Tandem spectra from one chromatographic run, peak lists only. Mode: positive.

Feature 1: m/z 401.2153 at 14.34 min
<peaks>
230.0569; 32
249.2581; 15
252.9494; 12
313.0119; 16
350.0343; 12
350.0983; 14
352.6772; 96
353.1779; 100
353.6782; 38
360.6909; 13
361.7030; 12
386.7047; 16
389.6970; 28
389.7173; 34
390.2121; 20
390.6972; 15
399.2334; 31
399.3059; 23
</peaks>

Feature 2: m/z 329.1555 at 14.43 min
<peaks>
90.9769; 9
125.9245; 8
189.0083; 7
189.0830; 7
213.1155; 7
231.8739; 8
234.8951; 10
239.8725; 10
240.8734; 7
258.8890; 12
263.8958; 6
266.1805; 9
280.9107; 7
281.9120; 7
285.1272; 7
327.1850; 14
327.2212; 6
329.1581; 100
</peaks>

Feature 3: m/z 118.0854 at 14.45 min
<peaks>
116.9720; 22
117.0690; 17
117.9628; 17
117.9792; 39
118.0862; 100
118.1221; 12
</peaks>

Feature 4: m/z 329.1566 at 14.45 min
<peaks>
90.9762; 16
134.9993; 6
158.9624; 31
159.9680; 9
189.0760; 7
230.8858; 6
245.0805; 7
253.8978; 8
262.8886; 9
263.0863; 6
263.8939; 8
267.1462; 10
270.9196; 7
286.9065; 6
290.1773; 7
305.9669; 6
327.1812; 7
329.1545; 100
</peaks>

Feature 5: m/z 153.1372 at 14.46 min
<peaks>
84.0551; 5
109.1004; 7
112.0156; 6
135.0891; 5
153.1395; 100
</peaks>

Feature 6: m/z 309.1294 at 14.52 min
<peaks>
80.9481; 7
87.0418; 7
158.9620; 5
184.8883; 7
225.9682; 10
228.1358; 11
235.1645; 5
237.0721; 8
268.2955; 9
307.2218; 6
307.2746; 19
309.1329; 100
</peaks>

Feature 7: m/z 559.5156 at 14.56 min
<peaks>
80.9464; 5
88.0517; 2
99.0825; 2
157.1108; 3
269.2324; 2
306.3086; 2
319.1818; 2
319.2173; 2
354.7955; 2
392.1419; 2
430.8542; 2
548.4154; 2
556.3631; 4
556.5422; 4
556.9961; 3
557.1967; 3
557.8447; 2
559.5175; 100
</peaks>

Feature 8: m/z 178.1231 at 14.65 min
<peaks>
119.0479; 15
137.9240; 14
150.1079; 7
160.0886; 6
178.1210; 100
</peaks>

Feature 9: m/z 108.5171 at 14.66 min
<peaks>
87.0055; 29
91.0080; 29
97.0099; 100
98.0118; 39
105.9935; 19
106.0108; 22
106.0971; 12
</peaks>

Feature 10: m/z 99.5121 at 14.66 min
<peaks>
80.9415; 3
88.0060; 6
89.0020; 4
92.9363; 3
97.0088; 100
97.0976; 3
98.0061; 18
</peaks>

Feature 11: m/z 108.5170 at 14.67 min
<peaks>
88.0050; 8
89.0164; 4
92.9428; 5
96.0092; 7
97.0102; 45
97.9475; 6
98.0134; 100
100.0115; 11
</peaks>

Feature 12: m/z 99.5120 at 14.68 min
<peaks>
78.9992; 3
84.9477; 3
88.0037; 32
89.0017; 15
96.0106; 4
97.0094; 100
98.0062; 13
</peaks>

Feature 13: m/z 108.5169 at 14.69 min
<peaks>
86.0027; 19
87.0042; 63
88.0034; 27
89.0077; 14
96.0088; 58
97.0086; 31
97.9529; 19
98.0128; 100
98.9613; 5
104.0350; 16
106.0109; 14
</peaks>

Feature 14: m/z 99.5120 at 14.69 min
<peaks>
74.9376; 4
87.0028; 3
87.9809; 2
88.0045; 34
88.0208; 5
89.0020; 11
95.9952; 2
96.0093; 7
96.9831; 4
97.0092; 100
98.0066; 12
</peaks>

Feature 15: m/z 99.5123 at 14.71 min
<peaks>
78.9976; 6
87.0038; 29
88.0037; 35
88.0268; 14
88.1058; 6
88.9942; 5
89.0063; 6
93.9434; 3
96.0073; 17
96.9166; 7
96.9434; 5
97.0092; 100
98.0071; 32
</peaks>

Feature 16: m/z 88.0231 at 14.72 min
<peaks>
74.9389; 38
78.0004; 100
85.0073; 48
86.0067; 52
</peaks>

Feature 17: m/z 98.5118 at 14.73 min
<peaks>
77.9983; 5
79.0180; 8
86.9878; 9
87.0042; 36
87.1191; 11
87.9841; 4
88.0045; 25
88.0222; 13
88.9499; 4
90.9500; 9
92.9493; 5
93.0019; 6
94.9473; 6
96.0098; 100
96.0681; 5
97.0078; 40
</peaks>

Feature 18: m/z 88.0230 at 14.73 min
<peaks>
74.9404; 81
76.9308; 81
77.9975; 100
86.0071; 100
88.0238; 94
</peaks>

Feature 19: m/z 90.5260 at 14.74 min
<peaks>
79.0014; 12
79.0194; 48
86.9668; 7
87.0040; 100
88.0024; 37
88.0228; 62
88.0957; 14
</peaks>

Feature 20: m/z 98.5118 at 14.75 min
<peaks>
87.0037; 72
87.9621; 13
88.0034; 48
90.9467; 6
95.0285; 9
96.0089; 100
96.0927; 9
97.0102; 42
</peaks>

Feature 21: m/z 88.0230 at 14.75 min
<peaks>
74.9369; 30
78.0035; 47
86.0073; 100
88.0247; 82
</peaks>

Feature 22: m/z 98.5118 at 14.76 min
<peaks>
77.9986; 17
79.9364; 9
86.0005; 7
87.0041; 99
88.0048; 12
88.0186; 7
90.9491; 10
95.0102; 6
96.0092; 100
97.0091; 34
</peaks>

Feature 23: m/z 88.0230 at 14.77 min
<peaks>
79.0190; 61
86.5054; 100
</peaks>

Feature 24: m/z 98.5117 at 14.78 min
<peaks>
77.0028; 4
77.9984; 9
79.0088; 5
82.9969; 5
86.0038; 5
87.0038; 77
88.0042; 20
88.0212; 10
88.9906; 5
90.9446; 4
91.9662; 4
96.0095; 100
96.0661; 2
97.0083; 12
</peaks>

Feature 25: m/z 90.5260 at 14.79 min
<peaks>
77.9941; 3
79.0176; 2
79.1009; 2
87.0045; 100
87.1161; 4
88.0231; 30
</peaks>

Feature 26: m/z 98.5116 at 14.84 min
<peaks>
77.0033; 2
77.9991; 13
86.0070; 6
87.0041; 100
87.0665; 3
90.9462; 12
91.9502; 2
95.0101; 16
96.0094; 89
96.0995; 2
97.0056; 6
</peaks>

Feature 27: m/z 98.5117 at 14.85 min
<peaks>
77.9990; 4
86.0061; 6
87.0043; 100
90.9474; 9
95.0105; 4
96.0083; 89
</peaks>

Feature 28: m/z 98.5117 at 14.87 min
<peaks>
77.9987; 4
86.0074; 3
87.0041; 84
88.0069; 3
90.9464; 6
95.0118; 9
96.0091; 100
97.0113; 10
</peaks>

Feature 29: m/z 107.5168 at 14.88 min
<peaks>
77.0016; 19
81.9986; 21
86.0075; 91
86.1114; 12
87.0034; 58
91.9550; 8
95.0103; 100
96.0073; 20
97.9500; 13
98.0128; 14
99.0097; 13
</peaks>

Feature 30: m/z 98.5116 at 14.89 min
<peaks>
77.9985; 3
86.0062; 6
87.0038; 78
90.9469; 8
95.0095; 5
96.0085; 100
</peaks>

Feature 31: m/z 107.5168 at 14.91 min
<peaks>
85.0062; 9
86.0058; 85
87.0051; 52
88.9527; 8
90.9115; 10
92.9511; 8
95.0113; 100
96.0069; 24
97.0087; 8
97.9518; 9
98.0127; 37
99.0131; 10
99.9708; 4
104.0163; 8
105.0124; 8
</peaks>

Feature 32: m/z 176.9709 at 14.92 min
<peaks>
94.0127; 12
114.9723; 60
115.9595; 12
124.9999; 16
125.9641; 19
133.9883; 13
135.9458; 21
136.9695; 12
141.9488; 13
145.9347; 13
152.9395; 11
156.9729; 12
157.0670; 16
158.9587; 51
160.9581; 12
161.9682; 15
162.9802; 13
176.9684; 100
</peaks>

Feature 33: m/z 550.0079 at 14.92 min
<peaks>
113.9624; 3
115.9588; 12
131.9748; 3
133.9687; 16
151.9784; 4
321.9337; 2
525.9944; 8
526.4925; 3
526.9929; 100
527.4957; 28
538.5016; 11
539.0049; 4
</peaks>

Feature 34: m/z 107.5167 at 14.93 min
<peaks>
77.0009; 45
86.0071; 100
87.0055; 53
88.9078; 7
93.0191; 5
95.0101; 69
97.0118; 8
99.0164; 15
99.0467; 6
99.9468; 6
103.0153; 7
104.0178; 30
105.0156; 9
</peaks>

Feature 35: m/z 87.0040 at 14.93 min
<peaks>
77.0058; 26
77.9994; 30
87.0046; 100
</peaks>

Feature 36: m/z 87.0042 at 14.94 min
<peaks>
77.9994; 3
84.9570; 4
87.0044; 100
</peaks>

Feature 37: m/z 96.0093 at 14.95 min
<peaks>
74.9365; 3
78.0002; 6
81.9341; 3
86.0059; 24
86.9550; 6
87.0041; 100
90.9182; 4
90.9456; 12
94.0104; 2
96.0104; 70
</peaks>

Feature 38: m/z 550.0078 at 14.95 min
<peaks>
113.9651; 5
133.9738; 9
226.8944; 5
421.4981; 7
454.9307; 5
460.4819; 5
511.9038; 5
526.4914; 5
526.9929; 100
527.4413; 5
527.5047; 14
527.9971; 7
528.4830; 5
538.0187; 5
538.4993; 86
539.0005; 27
539.5073; 13
542.0171; 6
</peaks>

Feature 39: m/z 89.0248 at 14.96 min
<peaks>
74.9405; 4
77.9996; 4
78.9168; 3
86.0041; 5
87.0036; 100
</peaks>

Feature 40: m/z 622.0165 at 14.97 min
<peaks>
207.9554; 30
213.0284; 36
229.9232; 32
244.9251; 42
245.9445; 51
247.9339; 34
248.9799; 94
267.9375; 32
285.9515; 38
287.9478; 83
309.9471; 36
329.9550; 48
331.9551; 100
336.9548; 35
351.9535; 54
393.9713; 34
413.9728; 54
415.9779; 44
</peaks>

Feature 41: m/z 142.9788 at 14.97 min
<peaks>
83.9292; 6
84.9597; 9
90.9411; 7
97.9681; 100
101.9366; 7
113.9624; 85
115.9590; 4
115.9796; 21
116.9762; 5
117.9769; 8
118.9430; 18
119.9450; 4
125.0239; 5
126.9680; 9
131.9744; 30
135.9540; 4
136.9509; 23
140.9380; 4
</peaks>

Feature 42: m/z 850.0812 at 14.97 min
<peaks>
185.9483; 8
212.9154; 9
245.9324; 9
248.9199; 13
297.9315; 8
299.9209; 9
411.9335; 8
431.9458; 8
523.9521; 11
543.9573; 16
563.9668; 36
564.9667; 8
635.9722; 10
675.9793; 16
693.9786; 10
807.9421; 18
807.9997; 100
809.0064; 19
</peaks>

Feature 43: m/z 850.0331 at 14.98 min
<peaks>
175.9839; 10
245.9379; 18
246.9241; 8
256.9605; 8
299.9267; 11
319.9378; 12
339.9443; 14
411.9360; 11
431.9601; 11
451.9576; 9
523.9527; 8
543.9708; 22
563.9668; 11
655.9670; 11
675.9872; 26
693.9828; 13
807.9990; 100
809.0079; 32
</peaks>

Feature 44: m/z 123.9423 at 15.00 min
<peaks>
81.9379; 29
85.9442; 13
90.9473; 65
99.9489; 100
100.9449; 18
102.9482; 15
102.9720; 10
108.9594; 26
109.9435; 8
113.9624; 71
114.9659; 9
115.9691; 16
116.9697; 14
117.9528; 17
117.9730; 10
118.9589; 12
</peaks>

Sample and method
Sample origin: Mus musculus
Instrument: maXis
Material: feces
Data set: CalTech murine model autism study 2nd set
